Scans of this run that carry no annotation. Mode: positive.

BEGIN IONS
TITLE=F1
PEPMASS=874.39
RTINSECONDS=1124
456.8826 11
567.8318 3
629.7361 13
630.4169 6
685.0566 5
702.1199 3
704.5115 3
730.6167 5
744.2343 100
829.0078 8
END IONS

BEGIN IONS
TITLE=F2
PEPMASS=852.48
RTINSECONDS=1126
497.2681 6
611.2771 100
612.3137 20
725.3324 63
726.3691 21
766.4198 100
767.4556 42
END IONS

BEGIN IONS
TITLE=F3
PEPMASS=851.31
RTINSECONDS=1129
497.0674 5
611.2644 100
645.9753 4
681.5520 4
725.3127 41
765.7201 4
766.3992 81
END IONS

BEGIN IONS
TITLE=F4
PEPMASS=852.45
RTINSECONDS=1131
611.2480 53
612.3580 28
617.5056 4
681.6421 4
708.7030 3
725.3595 45
726.5068 10
766.4098 100
767.4429 25
END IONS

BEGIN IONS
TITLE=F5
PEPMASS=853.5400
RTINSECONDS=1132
307.9106 25
499.1577 11
611.2313 13
612.0966 13
613.2336 14
683.5265 18
707.8926 14
725.2646 14
726.4321 48
766.3857 32
767.4716 100
768.3892 93
807.1688 15
817.5571 13
END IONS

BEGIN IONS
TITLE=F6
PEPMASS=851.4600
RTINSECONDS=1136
497.4157 4
500.7728 4
592.2668 5
611.1992 56
666.0448 3
680.6812 6
708.4091 4
725.4221 32
766.3617 100
769.2488 5
805.6479 6
END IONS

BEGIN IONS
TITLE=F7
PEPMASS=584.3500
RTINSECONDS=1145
251.1721 47
277.0975 39
312.1959 32
326.6505 36
385.3910 37
403.4374 31
431.2898 59
467.3973 34
468.5054 92
477.2375 49
491.3801 100
492.2334 72
565.1169 78
566.1405 34
END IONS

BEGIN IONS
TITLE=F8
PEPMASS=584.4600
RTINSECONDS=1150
220.9417 34
235.1659 51
264.9705 35
310.9882 23
335.0349 27
379.1123 23
398.3859 27
431.2139 30
438.3835 26
477.2734 52
478.2759 30
492.3156 100
499.2015 30
565.7363 33
END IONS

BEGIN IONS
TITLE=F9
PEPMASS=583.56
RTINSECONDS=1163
204.7655 25
209.2034 27
253.1650 40
259.0240 59
287.2324 21
303.2065 23
362.8933 100
374.6840 25
400.9272 22
424.1454 75
440.0073 44
498.3115 27
548.5660 30
550.0620 22
END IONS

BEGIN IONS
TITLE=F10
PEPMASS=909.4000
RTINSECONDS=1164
531.2947 14
549.9537 9
594.9557 51
596.0265 9
625.7510 14
626.6262 14
631.1147 100
631.9473 8
671.4314 13
739.2197 23
824.1093 11
873.3499 16
890.5376 10
907.7078 14
END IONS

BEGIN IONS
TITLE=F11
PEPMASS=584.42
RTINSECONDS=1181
191.0640 23
221.2737 13
247.2750 14
305.1698 15
345.3797 13
347.2693 12
363.0627 20
385.2323 18
386.8774 11
443.8580 12
491.9681 100
499.7927 18
556.3169 11
565.3069 15
END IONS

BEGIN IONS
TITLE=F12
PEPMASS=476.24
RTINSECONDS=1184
171.0845 29
174.0513 18
226.9679 14
231.9895 51
235.7958 12
255.0650 59
270.0497 100
287.0941 45
293.9813 97
305.9315 33
365.2070 27
375.0511 17
440.4153 39
474.7280 41
END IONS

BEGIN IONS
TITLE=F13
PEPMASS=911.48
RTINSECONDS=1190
453.8031 17
553.7185 9
562.3279 10
613.9890 25
614.9873 22
631.0369 79
632.0326 100
633.4319 16
646.4448 14
741.3619 70
825.9092 54
836.8370 9
878.1810 16
884.1224 16
END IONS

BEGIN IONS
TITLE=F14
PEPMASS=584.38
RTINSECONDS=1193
211.2210 14
257.2012 14
262.9954 35
267.1925 27
323.3087 16
363.2366 17
409.3228 15
430.9779 23
449.1438 19
452.0017 14
491.1791 46
492.1547 100
504.3224 14
569.3085 21
END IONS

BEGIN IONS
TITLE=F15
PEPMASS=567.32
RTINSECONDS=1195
220.8235 50
281.8450 44
357.2653 49
413.1761 52
473.6888 53
475.3030 72
480.9032 97
485.7889 49
507.4437 64
531.3196 73
532.3008 57
534.5054 43
548.8896 100
549.5391 60
END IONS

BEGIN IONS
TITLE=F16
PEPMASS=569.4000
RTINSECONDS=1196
172.8713 14
267.1107 13
277.8232 13
297.2913 16
338.1307 12
340.1758 13
383.4224 12
399.9122 13
402.2770 13
476.1906 100
477.1776 59
533.3728 15
535.2704 14
550.2820 15
END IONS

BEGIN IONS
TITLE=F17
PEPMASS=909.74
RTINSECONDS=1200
538.6582 5
569.6243 5
578.2203 3
580.6765 4
587.2329 4
589.8230 6
593.3657 11
611.1620 3
630.3030 7
631.2690 100
632.2428 17
653.4512 9
787.8818 4
823.3226 4
END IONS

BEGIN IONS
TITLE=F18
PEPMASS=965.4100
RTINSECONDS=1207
611.3853 7
725.3823 61
839.4016 29
880.4126 100
END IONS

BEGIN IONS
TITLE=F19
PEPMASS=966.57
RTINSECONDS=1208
611.2343 5
725.3655 56
726.3606 27
839.3746 25
840.4235 8
880.4546 100
881.5228 41
END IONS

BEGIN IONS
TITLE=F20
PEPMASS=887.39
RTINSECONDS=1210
531.4951 7
549.1506 5
575.4580 4
577.1642 3
591.1758 11
607.1438 20
608.0293 4
609.2150 100
801.5818 5
827.7388 5
END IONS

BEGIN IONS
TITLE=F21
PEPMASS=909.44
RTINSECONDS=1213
537.2991 5
542.2593 3
581.2075 11
613.0970 10
620.4467 4
621.3723 3
631.1879 100
632.2285 12
653.8687 3
END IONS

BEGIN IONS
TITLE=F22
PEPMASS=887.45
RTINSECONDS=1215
531.1345 3
538.0499 3
577.2422 3
591.1934 18
607.1929 13
608.1523 13
609.2582 100
869.2169 3
END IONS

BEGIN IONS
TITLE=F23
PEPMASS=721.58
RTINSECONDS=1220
467.3154 34
495.2554 100
496.2776 6
END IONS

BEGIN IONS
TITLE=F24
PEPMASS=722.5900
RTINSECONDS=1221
467.3947 32
468.4637 13
473.3229 4
495.3657 100
496.2878 29
END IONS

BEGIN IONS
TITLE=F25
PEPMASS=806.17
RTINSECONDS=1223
522.4080 16
657.4797 15
689.2957 10
721.3525 100
722.0669 11
725.7223 3
737.6538 5
743.7662 9
774.8090 16
END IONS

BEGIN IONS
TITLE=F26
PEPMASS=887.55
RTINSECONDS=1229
531.3474 8
547.1482 5
548.1284 4
577.1682 4
591.2472 25
607.1122 17
608.1467 17
609.2800 100
610.4368 3
802.7996 6
827.3243 3
851.2936 3
END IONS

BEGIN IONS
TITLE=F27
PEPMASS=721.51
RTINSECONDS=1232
311.2126 15
317.1421 16
415.2330 4
467.1821 24
468.4075 10
469.3044 7
473.5016 10
495.2925 100
500.0591 5
516.8293 4
568.7529 6
590.5156 3
653.4529 7
END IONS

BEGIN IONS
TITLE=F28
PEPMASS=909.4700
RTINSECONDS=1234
469.1754 5
537.4771 5
587.5175 9
598.8040 7
613.1270 10
614.2137 5
620.4863 5
630.3379 6
631.1877 100
632.1350 18
654.3765 3
739.2593 4
823.2170 9
824.0424 5
END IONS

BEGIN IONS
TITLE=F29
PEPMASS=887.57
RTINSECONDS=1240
531.1353 11
591.2151 38
592.0562 7
607.2002 27
608.5444 8
609.2715 100
631.4567 4
632.6340 7
747.3542 4
827.3271 5
829.3317 7
848.1299 3
850.1115 8
869.1815 13
END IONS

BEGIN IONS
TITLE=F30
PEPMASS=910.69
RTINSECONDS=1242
537.3342 3
580.7756 3
587.2256 11
588.4192 4
613.2185 10
614.0442 5
631.2087 100
632.1721 39
633.1877 13
END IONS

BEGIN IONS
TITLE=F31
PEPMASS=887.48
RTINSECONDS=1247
531.1396 5
547.5480 8
551.0778 4
559.1743 4
591.1539 74
607.2485 21
608.0847 8
609.2786 100
827.4762 8
869.2421 7
END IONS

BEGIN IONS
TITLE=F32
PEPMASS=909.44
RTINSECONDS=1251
537.3353 11
555.3030 4
587.1791 6
613.0887 17
619.9277 3
622.4048 5
631.1975 100
632.0977 8
710.3507 4
END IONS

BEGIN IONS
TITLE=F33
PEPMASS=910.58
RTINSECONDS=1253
537.3733 5
538.3997 4
551.3042 3
613.1312 14
614.0872 3
621.4009 7
630.6179 6
631.2288 100
632.0889 28
633.1431 4
655.3784 3
668.9995 3
878.4338 4
END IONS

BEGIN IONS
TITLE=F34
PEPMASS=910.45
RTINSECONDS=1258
537.2660 4
551.9407 3
555.0662 9
600.1057 5
613.0569 20
615.1833 3
631.2046 100
632.2028 33
633.3943 3
671.3591 4
672.4983 5
825.6508 3
END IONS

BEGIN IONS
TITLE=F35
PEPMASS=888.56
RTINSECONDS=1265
531.2339 6
549.2061 4
550.3038 3
591.2139 82
592.1921 46
607.4926 8
608.2561 7
609.2908 100
610.4258 35
802.8793 6
825.6987 6
828.8616 4
869.4943 14
870.3341 13
END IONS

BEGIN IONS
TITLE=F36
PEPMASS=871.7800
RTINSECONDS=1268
519.0857 4
521.2449 3
533.2815 49
534.4304 12
548.3804 4
550.5181 3
592.2258 13
593.3191 100
594.3354 19
615.4890 5
END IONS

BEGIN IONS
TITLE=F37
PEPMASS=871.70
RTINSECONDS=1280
531.2629 5
533.3431 72
534.3920 10
592.1642 14
593.2749 100
594.4048 21
END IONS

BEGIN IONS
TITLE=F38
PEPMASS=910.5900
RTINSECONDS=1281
537.3878 8
538.3621 8
551.7397 6
555.2833 6
587.2219 21
613.1384 15
615.2703 5
620.6646 9
631.1588 100
632.2269 43
633.2766 8
739.7672 5
END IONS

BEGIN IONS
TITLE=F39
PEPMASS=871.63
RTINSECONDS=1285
533.3313 52
534.3530 12
591.5157 3
592.2808 23
593.2949 100
594.3333 23
END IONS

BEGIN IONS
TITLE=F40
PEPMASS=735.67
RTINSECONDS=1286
442.3047 7
477.9869 16
481.2268 17
495.3256 100
496.4083 34
567.1265 14
587.3196 7
589.0984 35
619.1077 18
650.7031 7
672.3164 4
END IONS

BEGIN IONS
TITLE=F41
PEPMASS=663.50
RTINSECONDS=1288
406.9966 10
495.2678 22
551.0747 64
587.1846 3
607.1653 100
618.7174 13
624.8865 6
END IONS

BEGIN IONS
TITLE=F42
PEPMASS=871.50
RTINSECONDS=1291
533.3474 47
592.3282 19
593.3140 100
594.2736 4
END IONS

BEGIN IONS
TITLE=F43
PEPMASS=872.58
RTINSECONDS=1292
533.3074 49
534.3833 13
592.2886 16
593.3546 100
594.3882 24
END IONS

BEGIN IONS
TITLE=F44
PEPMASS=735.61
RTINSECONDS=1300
481.3745 35
495.2524 100
496.3513 5
END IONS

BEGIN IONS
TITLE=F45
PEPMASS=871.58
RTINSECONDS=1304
533.3689 51
534.3318 6
592.2965 23
593.3092 100
594.3304 6
END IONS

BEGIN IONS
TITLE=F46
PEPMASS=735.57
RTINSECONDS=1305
481.2645 35
495.2570 100
496.2914 5
END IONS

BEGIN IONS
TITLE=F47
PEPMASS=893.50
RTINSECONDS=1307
539.3159 100
570.1160 4
582.8248 4
614.0297 12
615.1284 29
END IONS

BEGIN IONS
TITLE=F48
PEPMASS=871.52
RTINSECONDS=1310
533.3544 56
534.4092 3
592.3232 24
593.3220 100
594.3208 4
END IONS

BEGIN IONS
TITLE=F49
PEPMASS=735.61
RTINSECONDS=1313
297.2289 7
429.1310 11
467.3217 7
472.9567 18
480.8453 27
495.0994 100
496.0759 6
504.6135 10
507.0463 17
535.0264 7
565.3829 10
592.5286 5
649.5908 10
672.6819 7
END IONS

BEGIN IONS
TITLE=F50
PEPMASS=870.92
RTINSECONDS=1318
533.3611 56
592.3354 21
593.2896 100
END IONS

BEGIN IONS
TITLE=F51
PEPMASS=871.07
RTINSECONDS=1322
521.2642 3
533.3286 61
561.0990 3
591.0576 3
592.3116 10
593.2294 100
END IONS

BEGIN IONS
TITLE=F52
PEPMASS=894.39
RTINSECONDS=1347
360.8729 7
539.2212 100
540.3164 72
579.3279 8
613.9651 10
615.1345 77
615.7896 12
808.0227 4
END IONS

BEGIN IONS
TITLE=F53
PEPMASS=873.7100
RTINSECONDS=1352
513.3591 4
533.3633 27
534.3691 40
535.3232 13
592.3401 13
593.2983 66
594.3826 100
595.3932 30
596.3409 4
END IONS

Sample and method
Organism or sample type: Moorea producens
Run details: treatment: excess sodium iodide; strain: JHB; material: crude extract of filaments; extract: dichloromethane/methanol 2:1, dissolved in acetonitrile; medium: SW-BG11; method: LCQ Advantage, LC-MS
Project: Moorea producens JHB Metabolome
Keywords: Cyanobacteria, Hectochlorin, Jamaicamide
